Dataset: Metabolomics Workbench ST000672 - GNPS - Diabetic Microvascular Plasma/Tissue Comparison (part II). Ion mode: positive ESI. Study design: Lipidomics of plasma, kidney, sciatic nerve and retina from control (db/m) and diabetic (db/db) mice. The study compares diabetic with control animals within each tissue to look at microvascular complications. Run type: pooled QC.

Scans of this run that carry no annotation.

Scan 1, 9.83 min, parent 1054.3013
207.033  42
221.085  112
267.000  31
281.052  159
295.105  66
341.019  88
355.070  268
369.123  46
415.037  69
429.089  214
503.108  215
577.128  89
1037.272  119
1054.296  999

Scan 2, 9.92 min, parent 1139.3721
100.114  47
102.130  94
281.057  9
899.688  10
899.716  16
899.739  5
975.729  11
975.754  43
1038.277  11
1079.731  17
1139.381  999

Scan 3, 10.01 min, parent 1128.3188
207.034  28
221.086  80
281.053  106
295.105  46
341.020  70
355.071  205
369.124  34
415.039  34
429.090  231
503.110  114
577.128  40
651.147  23
1111.293  99
1128.318  999

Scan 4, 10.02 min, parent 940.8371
88.080  6
88.114  159
603.572  7
625.510  5
629.547  13
901.709  25
901.734  9
901.756  7
937.869  6
940.828  999

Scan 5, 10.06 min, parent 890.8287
88.113  999
575.478  195
575.508  596
577.537  126
603.536  855
603.563  223
631.564  99
631.596  132
873.777  233

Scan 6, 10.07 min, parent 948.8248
311.239  45
312.243  46
339.289  37
601.521  419
602.524  999
603.528  939
627.529  42
647.503  65
648.508  242
649.515  357
650.524  192
651.528  305
931.769  460
945.768  44

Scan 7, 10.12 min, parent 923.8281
575.505  412
576.508  640
578.522  275
601.521  223
602.523  412
604.537  195
623.505  208
624.508  425
625.521  257
626.524  511
649.519  205
650.524  480
652.539  226
906.764  999

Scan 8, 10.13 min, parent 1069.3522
221.083  102
222.091  80
281.045  93
295.104  125
369.129  72
370.120  41
601.524  247
625.529  78
647.512  136
649.539  95
929.784  64
946.784  68
1025.658  145
1069.351  999

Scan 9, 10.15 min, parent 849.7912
548.475  99
549.480  322
550.488  518
551.494  592
552.497  454
573.490  65
574.489  324
575.494  823
576.502  999
577.509  758
578.514  756
603.526  129
604.531  140
832.738  242

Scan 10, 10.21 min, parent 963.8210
59.063  29
599.512  8
601.525  20
616.526  8
617.547  11
618.549  18
878.730  259
881.749  10
903.744  71
905.755  38
928.790  9
946.786  16
960.722  9
963.814  999

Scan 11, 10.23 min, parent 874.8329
573.485  59
574.493  145
575.504  999
576.509  342
577.517  869
578.523  165
579.527  167
599.506  75
600.508  286
601.518  961
602.523  64
603.534  277
839.745  62
857.755  400

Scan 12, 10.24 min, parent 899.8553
575.504  126
576.508  211
578.523  74
599.504  567
600.507  919
601.519  686
602.521  999
603.536  150
604.537  292
625.519  112
626.523  237
628.539  55
864.753  126
882.762  891
